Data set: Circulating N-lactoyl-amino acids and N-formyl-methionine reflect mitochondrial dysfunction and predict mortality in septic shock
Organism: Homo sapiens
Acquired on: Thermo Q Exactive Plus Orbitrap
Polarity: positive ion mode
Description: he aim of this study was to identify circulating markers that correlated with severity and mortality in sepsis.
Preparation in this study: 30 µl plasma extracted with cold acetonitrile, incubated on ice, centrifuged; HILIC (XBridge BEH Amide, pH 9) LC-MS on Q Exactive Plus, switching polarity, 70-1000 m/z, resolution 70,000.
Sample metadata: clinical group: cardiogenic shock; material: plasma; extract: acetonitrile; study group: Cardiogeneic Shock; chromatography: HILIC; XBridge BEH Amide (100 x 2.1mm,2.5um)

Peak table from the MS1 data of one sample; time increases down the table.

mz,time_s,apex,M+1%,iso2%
279.084,250,1.5e5,-,-
651.371,250,1.3e5,65,-
290.035,250,1.2e5,-,-
236.171,250,1.2e5,-,-
173.081,250,1.1e5,-,-
188.034,250,1.0e5,-,-
664.369,250,1.0e5,-,-
513.299,250,9.6e4,-,-
176.128,250,9.5e4,-,-
501.198,250,8.4e4,-,-
397.111,250,7.2e4,-,-
214.090,250,7.2e4,-,-
386.124,250,5.7e4,-,-
349.052,250,5.4e4,-,-
138.066,250,5.2e4,-,-
392.288,250,5.0e4,-,-
378.240,250,4.6e4,-,-
269.030,250,4.3e4,-,-
210.050,251,1.0e6,11,-
241.128,251,7.7e5,-,-
490.286,251,4.3e5,-,-
158.118,251,2.6e5,-,-
159.076,251,2.5e5,-,-
141.066,251,1.8e5,-,-
173.092,251,1.5e5,-,-
138.013,251,1.4e5,-,-
268.009,251,1.4e5,-,-
591.317,251,1.3e5,27,-
266.075,251,8.9e4,-,-
673.352,251,8.5e4,-,-
629.391,251,7.9e4,-,-
169.061,251,7.7e4,-,-
286.186,251,7.6e4,-,-
204.056,251,5.1e4,-,-
246.108,252,6.8e5,-,-
446.260,252,6.0e5,-,-
80.948,252,2.7e5,-,-
256.118,252,1.7e5,-,-
226.082,252,1.5e5,-,-
112.051,252,1.5e5,-,-
326.146,252,1.4e5,-,-
135.003,252,1.2e5,-,-
223.021,252,1.2e5,-,-
203.139,252,1.1e5,-,-
260.076,252,1.1e5,-,-
361.166,252,9.4e4,-,-
451.136,252,8.7e4,-,-
244.093,252,8.0e4,-,-
233.152,252,7.5e4,-,-
88.039,252,4.4e4,-,-
311.014,252,4.2e4,-,-
402.233,253,7.0e5,22,-
372.223,253,2.1e5,-,-
182.093,253,1.1e5,-,-
235.019,253,1.0e5,-,-
363.126,253,9.7e4,-,-
351.158,253,7.9e4,-,-
407.189,253,6.0e4,-,-
418.143,253,5.8e4,-,-
659.328,253,5.5e4,-,-
112.087,253,4.2e4,-,-
358.207,254,6.6e5,16,-
115.087,254,5.7e5,13,-
87.093,254,2.4e5,-,-
188.092,254,2.3e5,-,-
337.142,254,1.7e5,-,-
363.163,254,1.3e5,-,-
183.074,254,1.1e5,-,-
170.081,254,1.1e5,-,-
511.054,254,6.8e4,-,-
153.090,254,6.0e4,-,-
73.028,254,5.2e4,-,-
75.031,254,4.9e4,-,-
312.155,254,4.5e4,-,-
176.066,256,1.2e6,-,-
146.118,256,2.1e5,-,-
319.136,256,1.8e5,-,-
234.024,256,1.7e5,-,-
173.129,256,1.5e5,-,-
329.142,256,1.2e5,-,-
117.114,256,8.0e4,-,-
103.050,256,7.1e4,-,-
154.084,256,6.2e4,-,-
341.098,256,5.6e4,-,-
314.181,257,6.9e5,13,-
176.029,257,3.9e5,-,-
273.048,257,3.3e5,-,-
191.081,257,1.8e5,-,-
297.154,257,1.6e5,-,-
181.046,257,1.4e5,-,-
563.246,257,1.2e5,35,-
366.187,257,1.0e5,-,-
620.400,257,9.8e4,-,-
242.051,257,8.3e4,-,-
672.358,257,8.0e4,-,-
107.967,257,7.8e4,-,-
184.064,257,6.4e4,-,-
192.040,257,6.2e4,-,-
93.065,257,5.4e4,-,-
89.035,257,5.4e4,-,-
86.088,257,5.1e4,-,-
250.038,257,4.4e4,-,-
257.074,258,8.3e5,10,-
132.119,258,1.5e5,-,-
132.066,258,1.4e5,-,-
217.068,258,1.4e5,-,-
188.128,258,1.3e5,-,-
640.369,258,1.3e5,-,-
90.055,258,1.0e5,-,-
371.032,258,8.4e4,-,-
137.082,258,7.3e4,-,-
97.076,258,6.7e4,-,-
286.115,258,5.7e4,-,-
276.144,258,5.3e4,-,-
203.032,258,5.2e4,-,-
347.221,258,5.0e4,-,-
596.378,258,4.4e4,-,-
585.228,258,4.1e4,-,-
187.058,259,9.9e5,-,-
283.033,259,6.8e5,9,-
289.041,259,5.3e5,10,-
245.077,259,3.7e5,-,-
275.110,259,3.0e5,-,-
277.105,259,2.0e5,15,-
558.291,259,2.0e5,28,-
174.112,259,1.9e5,-,-
147.047,259,1.6e5,-,-
192.102,259,1.3e5,-,-
240.084,259,7.1e4,-,-
255.123,259,6.5e4,-,-
223.108,259,5.6e4,-,-
216.080,259,5.3e4,-,-
155.045,259,4.8e4,-,-
268.056,259,4.7e4,-,-
253.128,260,8.6e5,-,-
270.155,260,8.1e5,-,-
137.069,260,4.9e5,-,-
263.139,260,3.2e5,-,-
473.064,260,2.3e5,-,-
209.056,260,1.0e5,-,-
618.384,260,8.0e4,32,-
150.076,260,7.9e4,-,-
305.015,260,7.3e4,-,-
122.081,262,1.2e6,-,-
276.181,262,6.3e5,14,-
258.074,262,5.9e5,10,-
264.082,262,1.2e5,-,-
215.064,262,1.2e5,-,-
495.046,262,1.2e5,-,-
302.196,262,1.1e5,-,-
224.101,262,7.5e4,-,-
606.348,262,6.1e4,-,-
546.255,262,5.3e4,-,-
286.107,262,5.2e4,-,-
244.969,262,3.9e4,-,-
231.084,263,6.9e5,-,-
104.992,263,3.3e5,-,-
226.129,263,2.5e5,-,-
413.018,263,2.3e5,-,-
268.090,263,2.1e5,-,-
228.995,263,2.1e5,-,-
159.113,263,1.7e5,-,-
632.399,263,9.4e4,-,-
637.355,263,9.2e4,56,-
203.116,263,9.1e4,-,-
435.000,263,7.7e4,-,-
304.162,263,7.4e4,-,-
334.059,263,7.2e4,-,-
145.076,263,4.3e4,-,-
100.076,264,8.6e5,-,-
134.118,264,5.7e5,7,-
243.134,264,2.1e5,-,-
279.134,264,1.1e5,-,-
234.087,264,1.0e5,-,-
305.087,264,9.7e4,-,-
301.117,264,7.9e4,-,-
277.090,264,7.4e4,-,-
284.064,264,5.4e4,-,-
616.370,264,4.9e4,-,-
140.038,265,1.1e6,-,-
144.066,265,6.1e5,-,-
243.074,265,5.1e5,-,-
162.019,265,4.0e5,-,-
184.002,265,3.9e5,-,-
220.108,265,3.1e5,14,7
271.132,265,1.4e5,-,-
237.087,265,9.1e4,-,-
382.071,265,7.6e4,-,-
259.048,265,7.4e4,-,-
321.181,265,7.0e4,-,-
131.082,265,6.9e4,-,-
159.149,265,6.0e4,-,-
274.165,265,5.0e4,-,-
340.197,265,5.0e4,-,-
237.019,266,2.2e5,-,-
158.081,266,1.6e5,-,-
171.113,266,1.3e5,-,-
329.142,266,1.3e5,-,-
234.024,266,1.2e5,-,-
265.056,266,1.2e5,-,-
